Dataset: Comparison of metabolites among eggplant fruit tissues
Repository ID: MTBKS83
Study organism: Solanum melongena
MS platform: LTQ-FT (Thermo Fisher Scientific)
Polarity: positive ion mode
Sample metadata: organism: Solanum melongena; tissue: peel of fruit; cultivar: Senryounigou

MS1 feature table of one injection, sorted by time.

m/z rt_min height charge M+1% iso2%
1120.520 23.50 4.8e3 - - -
757.198 23.58 5.6e3 - - -
235.181 23.67 1.3e4 - - -
625.276 23.67 5.0e3 - - -
811.419 23.71 8.5e3 - - -
235.181 23.84 1.2e4 - - -
1045.559 23.84 1.1e4 1 50 30
753.407 23.93 5.2e3 - - -
330.134 24.01 5.0e3 - - -
235.181 24.30 1.2e4 - - -
235.180 24.45 1.4e4 - - -
1131.561 24.49 6.8e3 1 66 -
741.203 24.54 8.3e3 - - -
782.460 24.71 4.9e3 1 71 -
235.180 24.79 1.4e4 - - -
380.032 24.83 8.4e3 - - -
224.186 24.91 4.7e3 - - -
794.460 24.98 4.6e3 1 26 -
810.416 25.19 1.9e4 - - -
780.444 25.37 4.4e3 1 36 -
784.476 25.45 1.1e4 1 41 -
380.032 25.72 8.9e3 - - -
778.428 25.85 5.8e3 1 32 -
575.370 25.85 4.7e3 1 44 -
314.139 25.98 5.6e3 1 33 -
235.180 26.02 1.4e4 - - -
378.038 26.19 4.4e3 - - -
796.475 26.36 1.4e4 1 39 9
600.295 26.68 2.1e4 1 26 -
235.180 26.72 1.4e4 1 17 -
969.470 26.76 1.1e4 1 37 -
794.459 26.95 1.0e4 1 58 9
798.491 27.18 7.5e3 1 51 -
782.459 27.26 7.4e3 - - -
235.180 27.33 1.4e4 - - -
680.328 27.33 7.4e3 1 28 -
663.301 27.33 4.9e3 1 66 -
496.351 27.41 4.4e3 - - -
496.339 27.52 5.2e4 - - -
497.343 27.52 3.4e4 1 7 -
496.315 27.52 7.1e3 1 18 -
380.032 27.56 9.8e3 - - -
797.479 27.60 6.1e3 - - -
496.344 27.64 1.0e4 1 40 23
378.040 27.64 4.5e3 1 22 -
496.323 27.71 1.1e4 1 38 -
496.307 27.71 7.4e3 - - -
235.180 27.75 1.5e4 - - -
602.311 27.75 1.4e4 - - -
796.475 27.82 1.3e4 - - -
610.284 27.86 9.4e3 - - -
665.317 28.26 1.5e4 1 46 -
682.344 28.26 6.5e3 1 18 -
380.032 28.34 9.0e3 - - -
482.324 28.45 9.8e3 - - -
784.475 28.45 7.5e3 1 53 -
525.374 28.49 4.7e3 - - -
235.180 28.75 1.3e4 - - -
524.372 28.79 3.0e4 - - -
380.032 28.79 1.0e4 - - -
524.391 28.79 4.4e3 - - -
235.180 28.96 1.5e4 1 15 -
796.475 29.13 6.4e3 - - -
609.281 29.29 3.3e4 - - -
235.180 29.42 1.4e4 - - -
524.382 29.42 4.3e3 - - -
810.917 29.62 1.6e4 - - -
235.180 29.75 1.4e4 1 19 -
235.181 30.01 1.3e4 - - -
550.314 30.01 7.2e3 1 27 -
235.180 30.10 1.4e4 1 8 -
679.333 30.14 1.2e4 1 59 16
696.359 30.14 7.8e3 1 39 -
798.491 30.23 4.6e3 1 40 -
235.180 30.76 1.4e4 - - -
235.180 31.03 1.5e4 - - -
680.328 31.33 5.8e3 1 32 -
564.339 31.37 4.8e3 - - -
663.301 31.42 5.0e3 1 47 -
235.180 31.50 1.4e4 - - -
552.330 31.54 8.5e3 - - -
269.080 31.62 9.2e4 1 9 3
269.074 31.62 1.8e4 1 29 -
269.071 31.62 1.2e4 1 22 -
134.539 31.62 5.5e3 - - -
537.154 31.65 7.1e4 1 29 -
270.084 31.65 2.9e4 1 9 -
877.355 31.65 2.0e4 1 36 14
646.109 31.65 1.3e4 1 42 44
134.540 31.65 6.9e3 - - -
644.111 31.65 6.7e3 1 36 -
269.076 31.69 2.3e4 1 23 10
269.084 31.69 1.8e4 1 22 15
269.072 31.69 1.5e4 1 19 -
537.135 31.69 9.9e3 1 32 -
269.086 31.69 8.9e3 - - -
134.540 31.69 6.7e3 - - -
269.088 31.69 6.5e3 - - -
270.087 31.69 5.7e3 - - -
584.359 31.72 6.4e4 1 25 -
